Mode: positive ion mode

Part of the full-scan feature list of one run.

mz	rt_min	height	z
554.545	16.21	1.5e2	-
525.419	16.21	1.2e2	-
511.393	16.21	1.0e2	-
683.569	16.21	7.8e1	-
690.677	16.21	7.3e1	-
355.287	16.21	7.0e1	-
528.548	16.21	4.4e1	-
556.576	16.21	4.3e1	-
911.732	16.21	3.2e1	-
438.377	16.22	1.5e2	-
546.473	16.22	1.5e2	-
585.485	16.22	1.4e2	-
596.588	16.22	1.1e2	-
660.623	16.22	1.1e2	-
363.271	16.22	8.0e1	-
319.295	16.22	7.6e1	-
456.424	16.22	6.8e1	-
394.336	16.22	6.7e1	-
354.280	16.22	6.5e1	-
284.905	16.22	3.6e1	-
564.539	16.23	1.6e2	-
411.358	16.23	1.4e2	-
558.470	16.23	1.2e2	-
610.603	16.23	1.0e2	-
102.088	16.23	7.9e1	-
569.572	16.23	5.4e1	-
666.563	16.23	5.3e1	-
420.339	16.23	4.7e1	-
588.525	16.24	1.6e2	-
602.536	16.24	1.5e2	-
620.596	16.24	1.3e2	-
530.443	16.24	1.1e2	-
646.608	16.24	1.1e2	-
512.508	16.24	9.6e1	-
567.553	16.24	9.5e1	-
650.546	16.24	8.7e1	-
419.330	16.24	8.5e1	-
353.284	16.24	7.7e1	-
389.282	16.24	7.3e1	-
682.582	16.24	6.6e1	-
679.549	16.24	5.6e1	-
613.513	16.24	1.5e2	-
421.341	16.24	1.4e2	-
629.519	16.24	1.3e2	-
457.344	16.24	1.1e2	-
643.521	16.24	1.1e2	-
516.424	16.24	1.0e2	-
555.555	16.24	5.7e1	-
532.449	16.25	1.5e2	-
478.413	16.25	1.3e2	-
492.435	16.25	1.2e2	-
448.373	16.25	1.0e2	-
488.390	16.25	9.7e1	-
351.268	16.25	4.3e1	-
560.489	16.26	1.6e2	-
508.462	16.26	1.5e2	-
659.537	16.26	1.4e2	-
525.498	16.26	1.2e2	-
678.645	16.26	8.5e1	-
470.449	16.26	7.2e1	-
707.494	16.26	6.1e1	-
747.564	16.26	6.0e1	-
744.571	16.26	5.0e1	-
704.695	16.26	4.4e1	-
598.612	16.26	4.0e1	-
601.507	16.27	1.6e2	-
495.445	16.27	1.5e2	-
335.273	16.27	1.3e2	-
411.352	16.27	1.2e2	-
357.260	16.27	1.0e2	-
413.372	16.27	7.4e1	-
429.304	16.27	7.3e1	-
704.532	16.27	5.3e1	-
665.660	16.27	4.6e1	-
414.386	16.27	3.0e1	-
501.404	16.28	1.5e2	-
496.460	16.28	1.4e2	-
611.509	16.28	1.4e2	-
632.593	16.28	1.3e2	-
642.547	16.28	1.3e2	-
700.585	16.28	1.2e2	-
540.537	16.28	1.2e2	1
567.465	16.28	1.1e2	-
471.355	16.28	1.1e2	-
640.558	16.28	1.0e2	-
365.283	16.28	9.3e1	-
539.426	16.28	9.1e1	-
520.462	16.29	1.5e2	-
518.439	16.29	1.2e2	-
478.408	16.29	1.2e2	-
677.631	16.29	8.3e1	-
790.577	16.29	6.1e1	-
444.334	16.29	5.8e1	-
495.354	16.29	4.4e1	-
603.515	16.29	1.6e2	-
556.445	16.29	1.6e2	-
582.583	16.29	1.1e2	-
668.585	16.29	9.2e1	-
703.548	16.29	8.9e1	-
714.597	16.29	8.8e1	-
354.287	16.29	7.7e1	-
291.250	16.29	5.9e1	-
352.302	16.29	5.0e1	-
369.299	16.29	4.1e1	-
542.427	16.30	1.4e2	-
494.443	16.30	1.4e2	-
377.285	16.30	1.3e2	-
581.563	16.30	1.1e2	-
627.517	16.30	1.1e2	-
636.628	16.30	1.0e2	-
582.470	16.30	9.3e1	-
642.209	16.30	7.8e1	-
674.643	16.30	7.6e1	-
371.099	16.30	6.4e1	-
217.101	16.30	6.0e1	-
381.314	16.30	5.3e1	-
432.342	16.30	4.6e1	-
243.882	16.30	3.3e1	-
409.347	16.31	8.6e1	-
676.653	16.31	7.1e1	-
697.600	16.31	6.0e1	-
748.562	16.31	5.8e1	-
684.195	16.31	3.3e1	-
582.575	16.32	1.2e2	-
540.530	16.32	1.1e2	-
469.354	16.32	1.1e2	-
539.516	16.32	9.6e1	-
367.297	16.32	8.7e1	-
497.368	16.32	8.0e1	-
710.607	16.32	6.3e1	-
697.435	16.33	1.6e2	-
631.525	16.33	1.5e2	-
555.452	16.33	1.4e2	-
620.594	16.33	1.3e2	-
474.376	16.33	7.5e1	-
313.236	16.33	6.2e1	-
383.322	16.33	4.1e1	-
140.996	16.33	3.8e1	-
499.398	16.34	1.5e2	-
357.257	16.34	1.2e2	-
643.525	16.34	1.1e2	-
650.647	16.34	9.2e1	-
726.614	16.34	8.4e1	-
368.300	16.34	5.6e1	-
702.676	16.34	4.3e1	-
608.598	16.35	1.4e2	-
655.546	16.35	1.0e2	-
630.471	16.35	6.7e1	-
610.169	16.35	4.7e1	-
369.306	16.35	4.6e1	-
480.432	16.35	1.2e2	-
478.417	16.35	1.2e2	-
648.620	16.35	1.1e2	-
964.718	16.35	8.4e1	1
355.291	16.35	7.6e1	-
429.315	16.35	7.2e1	-
969.669	16.35	6.0e1	-
655.265	16.36	1.6e2	1
639.275	16.36	1.5e2	1
532.456	16.36	1.4e2	-
591.538	16.36	1.3e2	-
421.343	16.36	1.3e2	-
146.980	16.36	7.2e1	-
417.302	16.36	6.3e1	-
623.281	16.36	6.2e1	-
633.604	16.36	5.6e1	-
103.956	16.36	4.9e1	-
352.296	16.36	4.7e1	-
378.300	16.36	4.4e1	-
613.513	16.37	1.4e2	-
464.395	16.37	1.2e2	-
641.527	16.37	9.8e1	-
469.430	16.37	8.4e1	-
460.369	16.37	8.4e1	-
712.600	16.37	7.4e1	-
716.544	16.37	6.3e1	-
412.370	16.37	6.2e1	-
621.271	16.37	5.3e1	-
217.105	16.37	4.9e1	-
399.360	16.37	4.4e1	-
967.778	16.37	3.8e1	-
646.591	16.38	1.2e2	-
650.638	16.38	1.0e2	-
422.355	16.38	9.7e1	-
474.379	16.38	8.4e1	-
381.309	16.38	6.2e1	-
673.275	16.38	4.2e1	-
555.566	16.38	3.7e1	-
542.433	16.39	1.4e2	-
632.576	16.39	1.3e2	-
625.506	16.39	1.2e2	-
616.568	16.39	1.2e2	-
636.612	16.39	1.2e2	-
670.565	16.39	1.2e2	-
630.579	16.39	9.6e1	-
394.336	16.39	8.4e1	-
426.384	16.39	8.3e1	-
725.608	16.39	6.9e1	-
733.558	16.39	5.5e1	-
728.574	16.39	5.3e1	-
729.600	16.39	5.2e1	-
920.686	16.40	1.5e2	1
546.473	16.40	1.3e2	-
544.454	16.40	1.2e2	-
630.480	16.40	7.3e1	-
513.408	16.40	1.6e2	1
518.447	16.40	1.1e2	-
446.343	16.40	7.8e1	-
501.398	16.41	1.6e2	-
396.329	16.41	1.6e2	-
574.502	16.41	1.4e2	-
425.371	16.41	1.4e2	-
659.533	16.41	1.2e2	-
471.362	16.41	1.2e2	-
700.575	16.41	1.2e2	-
582.582	16.41	1.1e2	-
926.622	16.41	1.1e2	-
273.164	16.41	7.6e1	-
688.659	16.41	5.9e1	-
589.509	16.42	1.6e2	-
512.408	16.42	1.5e2	-
481.428	16.42	1.5e2	-
627.524	16.42	1.3e2	-
622.607	16.42	1.2e2	-
684.562	16.42	1.1e2	-
411.351	16.42	1.1e2	-
662.622	16.42	1.1e2	-
380.315	16.42	1.1e2	-
699.577	16.42	9.3e1	-
741.595	16.42	5.6e1	-
402.285	16.42	5.4e1	-
313.230	16.42	5.2e1	-
139.986	16.42	4.6e1	-
338.335	16.42	4.1e1	-
438.378	16.43	1.6e2	-
621.557	16.43	1.4e2	-
656.552	16.43	1.2e2	-
643.534	16.43	1.1e2	-
419.340	16.43	1.0e2	-
498.492	16.43	8.1e1	-
742.614	16.43	6.9e1	-
472.361	16.43	6.4e1	-
368.304	16.43	6.1e1	-
349.284	16.43	4.9e1	-
598.507	16.44	1.6e2	-
467.419	16.44	1.4e2	-
596.587	16.44	1.1e2	-
448.367	16.44	1.1e2	-
630.584	16.44	8.6e1	-
834.632	16.44	8.4e1	-
434.354	16.44	8.3e1	-
712.611	16.44	8.1e1	-
725.591	16.44	6.8e1	-
890.672	16.44	5.7e1	1
706.703	16.44	5.2e1	-
432.336	16.44	3.7e1	-
597.499	16.45	1.4e2	-
636.596	16.45	1.4e2	-
518.444	16.45	1.2e2	-
673.558	16.45	1.0e2	-
460.361	16.45	9.7e1	-
567.549	16.45	9.4e1	-
676.653	16.45	8.3e1	-
353.286	16.45	5.9e1	-
417.308	16.45	5.5e1	-
772.591	16.45	5.1e1	-
897.577	16.45	4.2e1	-
470.356	16.45	4.2e1	-
387.266	16.45	4.0e1	-
658.510	16.46	1.6e2	-
496.444	16.46	1.5e2	-
837.587	16.46	1.5e2	1
530.437	16.46	1.1e2	-
838.588	16.46	8.5e1	-
681.551	16.46	6.6e1	-
846.648	16.46	6.4e1	-
576.528	16.46	1.6e2	-
633.543	16.46	1.5e2	-
424.364	16.46	1.4e2	-
466.409	16.46	1.3e2	-
490.413	16.46	1.1e2	-
846.637	16.46	7.1e1	-
853.559	16.46	5.5e1	-
756.613	16.46	5.4e1	-
395.330	16.46	5.4e1	-
369.316	16.46	5.2e1	-
406.324	16.46	3.5e1	-
626.536	16.47	1.5e2	-
625.522	16.47	1.3e2	-
443.334	16.47	1.2e2	-
516.434	16.47	8.7e1	-
354.284	16.47	6.8e1	-
322.290	16.47	3.7e1	-
585.478	16.48	1.5e2	-
492.432	16.48	1.3e2	-
642.540	16.48	1.3e2	-
457.347	16.48	1.2e2	-
639.547	16.48	1.1e2	-
640.539	16.48	1.0e2	-
802.607	16.48	7.8e1	-
426.384	16.48	7.4e1	-
484.480	16.48	5.0e1	-
461.264	16.48	4.7e1	-
816.629	16.48	4.7e1	-
761.585	16.48	4.4e1	-
817.644	16.48	2.9e1	-
793.557	16.49	1.5e2	1
583.477	16.49	1.2e2	-
553.527	16.49	1.1e2	-
638.643	16.49	7.3e1	-
403.296	16.49	6.5e1	-
704.530	16.49	5.9e1	-
291.250	16.49	5.5e1	-
803.628	16.49	5.2e1	-
705.648	16.49	4.6e1	-
455.389	16.50	1.6e2	-
702.535	16.50	1.5e2	-
641.522	16.50	1.1e2	-
667.574	16.50	8.5e1	-
446.334	16.50	7.5e1	-
434.357	16.50	7.2e1	-
595.587	16.50	7.1e1	-
791.609	16.50	6.4e1	-
569.572	16.50	5.4e1	-
609.539	16.51	1.5e2	-
512.401	16.51	1.4e2	-
655.538	16.51	1.1e2	-
644.488	16.51	9.2e1	-
419.332	16.51	9.1e1	-
749.534	16.51	1.5e2	-
703.551	16.51	1.2e2	-
488.394	16.51	9.3e1	-
739.582	16.51	4.7e1	-
708.601	16.51	4.2e1	-
773.591	16.51	4.0e1	-
602.526	16.52	1.6e2	-
588.506	16.52	1.5e2	-
631.530	16.52	1.5e2	-
584.490	16.52	1.4e2	-
512.413	16.52	1.4e2	-
525.408	16.52	1.3e2	-
568.564	16.52	1.3e2	-
367.297	16.52	1.0e2	-
758.590	16.52	9.4e1	-
660.614	16.52	9.4e1	-
616.455	16.52	9.3e1	-
553.430	16.52	8.7e1	-
728.579	16.52	8.4e1	-
381.314	16.52	7.1e1	-
716.561	16.52	7.0e1	-
408.349	16.52	6.6e1	-
284.290	16.52	4.5e1	-
608.585	16.53	1.6e2	-
490.410	16.53	1.2e2	-
476.396	16.53	1.0e2	-
765.507	16.53	7.4e1	-
751.522	16.53	6.4e1	-
336.286	16.53	5.1e1	-
413.276	16.53	4.3e1	-
490.404	16.54	1.1e2	-
665.584	16.54	9.3e1	-
674.629	16.54	8.7e1	-
727.608	16.54	6.3e1	-
580.559	16.55	1.7e2	-
467.416	16.55	1.4e2	-
714.579	16.55	1.3e2	-
377.287	16.55	8.9e1	-
622.518	16.55	7.8e1	-
726.613	16.55	7.4e1	-
721.481	16.55	7.4e1	-
352.291	16.55	5.2e1	-
382.328	16.55	4.7e1	-
628.519	16.56	1.5e2	-
705.514	16.56	1.5e2	-
558.455	16.56	1.3e2	-
366.308	16.56	1.1e2	-
704.687	16.56	5.5e1	-
775.603	16.56	4.7e1	-
184.982	16.56	4.3e1	-
609.506	16.57	1.4e2	-
684.575	16.57	1.3e2	-
682.575	16.57	1.1e2	-
699.572	16.57	1.0e2	-
544.459	16.57	9.3e1	-
567.550	16.57	8.7e1	-
839.626	16.57	5.3e1	-
473.366	16.57	1.6e2	-
401.279	16.57	1.6e2	-
391.290	16.57	1.5e2	-
623.544	16.57	1.4e2	-
618.581	16.57	1.2e2	-
581.478	16.57	1.2e2	-
471.363	16.57	1.1e2	-
663.475	16.57	7.3e1	-
434.350	16.57	7.1e1	-
498.499	16.57	5.7e1	-
509.372	16.57	5.6e1	-
509.455	16.58	1.5e2	-
634.602	16.58	1.2e2	-
735.444	16.58	1.1e2	-
